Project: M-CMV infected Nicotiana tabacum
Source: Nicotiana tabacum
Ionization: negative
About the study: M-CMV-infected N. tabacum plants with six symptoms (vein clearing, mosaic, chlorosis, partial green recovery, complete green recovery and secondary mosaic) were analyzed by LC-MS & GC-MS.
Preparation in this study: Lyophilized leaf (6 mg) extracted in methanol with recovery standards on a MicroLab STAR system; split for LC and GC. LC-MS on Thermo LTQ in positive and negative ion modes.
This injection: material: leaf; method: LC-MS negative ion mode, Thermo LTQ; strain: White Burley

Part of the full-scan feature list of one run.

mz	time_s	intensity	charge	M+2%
609.0	45	8.6e2	-	-
585.3	45	8.1e2	-	-
708.7	45	8.0e2	-	-
529.0	45	6.3e2	-	-
831.1	45	4.4e3	1	-
451.2	45	4.0e3	1	-
553.1	45	4.0e3	-	-
291.1	45	4.0e3	-	-
478.1	45	3.8e3	-	-
200.3	45	3.3e3	-	-
668.9	45	3.1e3	-	-
707.1	45	2.9e3	-	-
536.6	45	2.4e3	-	-
869.3	45	2.4e3	-	-
535.0	45	1.9e3	-	-
460.4	45	1.8e3	-	-
640.2	45	1.7e3	-	-
579.1	45	1.3e3	-	-
517.3	45	1.1e3	-	-
693.2	45	1.1e3	-	-
853.2	45	1.1e3	-	-
607.2	45	9.2e2	-	-
622.4	45	8.4e2	-	-
637.2	45	8.1e2	-	-
457.3	45	7.9e2	-	-
316.1	46	4.7e3	-	-
493.0	46	4.6e3	1	-
299.1	46	4.1e3	-	-
340.1	46	2.2e3	-	-
483.2	46	2.0e3	-	-
745.1	46	1.9e3	-	-
202.0	46	1.8e3	-	-
576.2	46	1.8e3	-	-
575.1	46	1.4e3	-	-
459.2	46	1.1e3	-	-
677.1	46	1.1e3	-	-
875.4	46	1.1e3	-	-
318.6	46	2.1e3	-	-
476.1	46	1.6e3	-	-
548.2	46	1.4e3	-	-
523.6	46	1.2e3	-	-
321.2	46	1.1e3	-	-
238.1	46	8.8e2	-	-
445.9	46	8.4e2	-	-
527.2	46	7.6e2	-	-
302.1	47	3.1e3	-	-
306.2	47	1.2e3	-	-
203.0	47	4.7e3	-	-
324.1	47	2.8e3	-	-
381.9	47	1.2e3	-	-
426.9	47	8.2e2	-	-
204.1	48	5.0e3	-	-
86.1	48	1.5e3	-	-
688.3	48	6.1e2	-	-
513.2	48	6.0e2	-	-
420.9	49	4.3e3	-	-
418.9	49	3.5e3	-	-
759.3	49	2.4e3	1	-
559.0	49	1.6e3	-	-
804.8	49	1.4e3	-	-
626.0	49	1.3e3	1	-
604.3	49	1.1e3	-	-
765.2	49	8.9e2	-	-
522.5	49	8.2e2	-	-
447.0	49	7.3e2	-	-
550.1	49	6.5e2	-	-
546.1	49	6.2e2	-	-
743.2	49	5.6e3	-	-
441.0	49	4.5e3	1	-
745.1	49	3.8e3	1	-
401.1	49	3.0e3	-	-
767.1	49	2.1e3	1	-
530.1	49	2.0e3	-	-
789.0	49	1.6e3	1	-
487.1	49	1.2e3	-	-
757.1	49	1.2e3	-	-
551.2	49	1.0e3	-	-
769.1	49	1.0e3	-	-
781.1	49	8.5e2	-	-
431.3	49	7.8e2	-	-
879.2	49	7.4e2	-	-
868.4	49	7.0e2	-	-
926.0	49	6.8e2	-	-
528.2	50	1.6e3	-	-
751.0	50	1.6e3	1	-
938.0	50	1.3e3	-	-
896.8	50	9.1e2	1	-
782.0	50	8.5e2	-	-
803.0	50	8.1e2	-	-
727.2	50	3.9e3	1	-
533.1	50	2.5e3	1	-
409.1	50	2.5e3	1	-
634.1	50	1.1e3	1	-
545.1	50	1.0e3	-	-
746.7	50	9.6e2	-	-
946.8	50	6.1e2	-	-
234.2	51	3.5e3	-	-
130.1	51	2.9e3	-	-
478.9	51	1.7e3	-	-
420.3	51	1.5e3	-	-
525.4	51	9.7e2	-	-
464.2	51	9.6e2	-	-
274.1	51	7.5e2	-	-
242.1	51	5.0e3	-	-
253.2	51	3.0e3	-	-
261.0	51	2.9e3	-	-
256.3	51	2.9e3	-	-
201.0	51	1.9e3	-	-
192.1	51	1.7e3	-	-
323.1	51	9.4e2	-	-
317.5	51	9.3e2	-	-
295.2	51	6.1e2	-	-
277.9	52	8.5e2	-	-
267.2	52	7.8e2	-	-
291.2	52	6.6e2	-	-
357.9	52	6.1e2	-	-
277.0	52	9.7e2	-	-
333.0	53	1.4e3	-	-
214.2	53	1.1e3	-	-
349.0	53	7.2e2	-	-
357.0	53	7.0e2	-	-
311.1	53	5.0e3	1	11
309.2	53	4.0e3	-	-
347.1	53	5.9e2	-	-
177.0	54	4.2e3	-	-
236.8	54	2.1e3	-	-
218.1	54	1.7e3	-	-
303.3	54	1.3e3	-	-
326.1	54	1.2e3	-	-
417.1	54	1.1e3	1	-
262.1	54	8.5e2	-	-
252.2	54	6.9e2	-	-
304.0	54	4.1e3	1	16
221.0	54	2.7e3	-	-
176.2	54	1.6e3	-	-
215.1	55	4.1e3	-	-
241.3	55	1.3e3	-	-
264.2	55	1.2e3	-	-
200.1	55	1.4e3	-	-
278.5	55	1.0e3	-	-
336.2	55	6.5e2	-	-
503.2	56	2.3e3	1	-
297.1	56	1.7e3	-	-
307.1	56	1.6e3	-	-
234.1	57	2.7e3	-	-
190.4	57	9.6e2	-	-
350.2	57	8.9e2	-	-
236.3	57	1.6e3	-	-
382.1	58	1.8e3	1	-
536.2	58	9.9e2	1	-
242.0	59	3.6e3	-	-
276.1	59	8.0e2	-	-
296.2	60	9.5e2	-	-
287.1	60	1.4e3	-	-
349.2	61	7.1e2	-	-
197.0	61	4.4e3	-	-
503.2	61	1.9e3	-	-
305.1	62	1.0e3	-	-
393.1	62	5.2e3	1	-
392.1	62	1.5e3	-	-
172.1	63	2.3e3	-	-
271.1	63	1.2e3	1	-
294.9	64	8.3e2	-	-
309.0	64	6.9e2	-	-
325.1	64	6.6e2	-	-
326.4	64	6.5e2	-	-
302.9	64	5.4e3	1	-
493.2	64	4.7e3	1	6
331.1	64	4.1e3	1	21
268.9	64	3.8e3	-	-
312.6	64	3.7e3	-	-
359.1	64	2.6e3	1	27
338.1	64	2.6e3	-	-
477.3	64	2.5e3	1	-
235.1	64	2.2e3	-	-
267.0	64	2.2e3	-	-
401.1	64	1.9e3	-	-
204.1	64	1.9e3	-	-
215.1	64	1.8e3	-	-
402.2	64	1.8e3	-	-
371.1	64	1.4e3	1	-
535.3	64	1.3e3	-	-
447.1	64	1.3e3	-	-
377.2	64	1.2e3	-	-
417.2	64	1.1e3	1	-
404.3	64	1.1e3	-	-
128.2	64	1.1e3	-	-
479.3	64	9.9e2	-	-
405.2	64	7.8e2	-	-
536.2	64	7.7e2	-	-
337.2	64	7.0e2	-	-
553.1	64	6.3e2	-	-
222.2	65	2.0e3	-	-
397.1	65	1.1e3	-	-
312.1	65	9.7e2	-	-
302.1	65	9.6e2	-	-
358.1	65	8.7e2	-	-
236.2	65	7.2e2	-	-
551.2	65	6.9e2	1	-
148.1	65	4.6e3	-	-
202.1	65	3.4e3	-	-
245.1	65	2.3e3	-	-
206.0	65	1.5e3	-	-
268.1	65	1.3e3	-	-
308.1	65	8.5e2	-	-
196.3	65	7.7e2	-	-
373.2	66	2.1e3	1	15
86.3	66	1.2e3	-	-
228.1	66	1.0e3	-	-
419.1	66	8.6e2	-	-
297.1	67	1.6e3	-	-
437.2	67	1.1e3	-	-
246.9	67	4.2e3	1	-
246.2	68	6.5e2	-	-
503.2	68	4.7e3	1	7
259.1	68	7.8e2	-	-
257.2	69	1.0e3	-	-
267.1	70	2.7e3	1	-
222.2	70	1.3e3	-	-
365.1	70	1.2e3	-	-
405.2	70	1.0e3	-	-
156.2	70	9.5e2	-	-
473.2	70	6.2e2	-	-
465.9	70	4.0e3	-	-
173.1	70	3.1e3	1	-
216.1	70	2.4e3	-	-
217.1	70	2.4e3	-	-
188.2	70	2.4e3	-	-
313.1	70	2.4e3	-	-
295.1	70	1.3e3	-	-
303.1	70	1.2e3	-	-
108.0	70	1.2e3	-	-
542.8	70	9.2e2	-	-
261.1	70	8.7e2	-	-
359.2	70	7.8e2	-	-
437.0	71	4.7e3	1	-
172.1	71	2.9e3	-	-
302.0	71	2.2e3	-	-
281.1	71	2.2e3	-	-
514.0	71	1.6e3	-	-
445.2	71	1.6e3	-	-
465.1	71	1.5e3	-	-
258.1	71	1.2e3	-	-
317.9	71	1.1e3	-	-
280.0	71	9.4e2	-	-
444.1	71	7.1e2	-	-
240.1	71	6.6e2	-	-
237.6	71	7.8e2	-	-
301.1	71	6.8e2	-	-
228.0	72	8.5e2	-	-
225.9	73	2.6e3	-	-
470.3	73	9.8e2	-	-
278.4	74	7.1e2	-	-
187.1	74	4.2e3	-	-
317.3	74	6.6e2	-	-
242.1	75	5.4e3	-	-
90.3	75	5.0e3	-	-
190.1	75	7.6e2	-	-
379.0	75	6.0e2	-	-
380.1	76	2.0e3	1	-
383.2	76	8.5e2	1	26
433.1	76	6.5e2	-	-
288.1	76	6.0e2	-	-
274.2	76	6.0e2	-	-
373.2	76	1.7e3	-	-
327.9	76	1.5e3	-	-
503.0	76	1.2e3	1	-
665.2	76	6.9e2	-	-
173.1	77	3.8e3	-	-
459.0	77	3.4e3	1	7
374.3	77	7.4e2	-	-
318.7	77	1.7e3	-	-
343.1	77	1.0e3	-	-
333.1	77	6.0e2	-	-
208.1	78	5.3e3	-	-
217.0	78	2.4e3	-	-
467.3	78	1.1e3	-	-
254.5	78	1.7e3	-	-
264.2	78	6.3e2	-	-
146.0	79	5.0e3	-	-
300.2	79	6.0e2	-	-
170.1	79	2.9e3	-	-
353.2	79	2.3e3	1	-
188.0	79	9.8e2	-	-
423.1	79	9.2e2	-	-
444.8	80	3.2e3	-	-
148.0	80	2.7e3	-	-
285.1	80	2.3e3	-	-
142.0	80	1.9e3	-	-
338.3	80	9.7e2	-	-
375.2	80	7.3e2	-	-
444.2	80	6.6e2	-	-
222.1	80	1.5e3	-	-
328.3	80	1.2e3	-	-
421.4	80	6.2e2	-	-
385.2	81	2.2e3	1	-
311.2	81	1.8e3	1	-
160.2	81	1.6e3	-	-
90.3	81	3.3e3	-	-
358.2	81	2.0e3	1	-
322.0	81	1.2e3	-	-
661.9	81	9.0e2	1	-
470.3	81	6.9e2	1	-
360.3	81	6.3e2	-	-
315.1	82	2.3e3	-	-
234.2	82	1.6e3	-	-
261.0	82	9.1e2	1	-
435.0	82	8.3e2	-	-
286.1	82	8.1e2	-	-
299.2	82	7.0e2	-	-
510.1	82	6.4e2	-	-
399.2	82	4.7e3	1	20
343.0	82	3.0e3	-	-
326.9	82	2.2e3	-	-
489.0	82	1.5e3	-	-
525.0	82	1.2e3	-	-
643.1	82	1.1e3	-	-
224.2	82	1.1e3	-	-
423.1	82	8.1e2	-	-
659.1	82	6.8e2	-	-
415.3	82	6.6e2	-	-
522.4	83	2.7e3	-	-
294.4	83	1.4e3	-	-
533.1	83	8.6e2	1	-
367.1	83	7.1e2	-	-
415.1	83	7.0e2	-	-
273.1	83	6.4e2	-	-
205.0	83	3.3e3	-	-
267.1	83	2.1e3	-	-
419.2	83	1.7e3	1	-
251.0	83	1.7e3	-	-
309.1	83	1.4e3	-	-
206.2	83	1.2e3	-	-
265.0	83	1.0e3	-	-
294.9	83	9.6e2	-	-
365.2	83	7.8e2	-	-
472.5	83	7.1e2	-	-
381.2	83	6.4e2	-	-
335.3	83	6.2e2	-	-
321.2	83	5.9e2	-	-
98.3	84	3.1e3	-	-
192.9	84	3.1e3	-	-
220.0	84	2.2e3	-	-
217.1	84	1.8e3	-	-
215.1	84	1.6e3	-	-
345.1	84	1.6e3	-	-
344.1	84	1.3e3	-	-
204.3	84	1.2e3	-	-
313.1	84	1.0e3	-	-
317.4	84	1.0e3	-	-
294.1	84	7.7e2	-	-
190.3	84	1.2e3	-	-
324.2	84	9.2e2	-	-
216.1	84	8.3e2	-	-
266.3	84	5.9e2	-	-
359.2	85	1.2e3	-	-
192.1	85	3.0e3	-	-
355.1	85	2.4e3	1	-
323.2	85	2.2e3	-	-
302.1	86	2.0e3	-	-
240.2	86	1.4e3	-	-
514.2	86	1.3e3	-	-
455.9	86	8.8e2	-	-
453.4	86	8.4e2	-	-
478.9	86	5.9e2	-	-
382.1	87	3.2e3	-	-
421.2	87	2.7e3	1	-
210.2	87	1.8e3	-	-
387.1	87	1.1e3	-	-
326.3	87	6.6e2	-	-
459.7	87	1.7e3	-	-
285.2	87	1.2e3	-	-
386.0	87	1.2e3	-	-
327.0	87	1.1e3	-	-
271.1	87	7.9e2	-	-
405.2	87	6.8e2	-	-
340.2	87	6.6e2	-	-
343.1	88	4.7e3	1	-
433.2	88	9.4e2	-	-
277.2	88	1.0e3	-	-
665.2	88	6.3e2	1	-
301.2	89	2.1e3	-	-
250.1	89	1.8e3	-	-
325.2	89	1.7e3	-	-
258.1	89	1.1e3	-	-
206.2	89	1.0e3	-	-
353.0	89	2.0e3	-	-
500.2	90	1.9e3	-	-
280.1	90	1.2e3	-	-
236.2	90	1.0e3	-	-
293.1	90	4.2e3	-	-
285.1	90	4.2e3	1	-
242.2	90	2.0e3	-	-
335.2	90	1.9e3	1	-
142.1	90	1.4e3	-	-
160.1	90	7.9e2	-	-
515.2	91	5.4e3	1	8
257.2	91	1.5e3	-	-
188.0	91	1.0e3	-	-
307.0	91	8.9e2	-	-
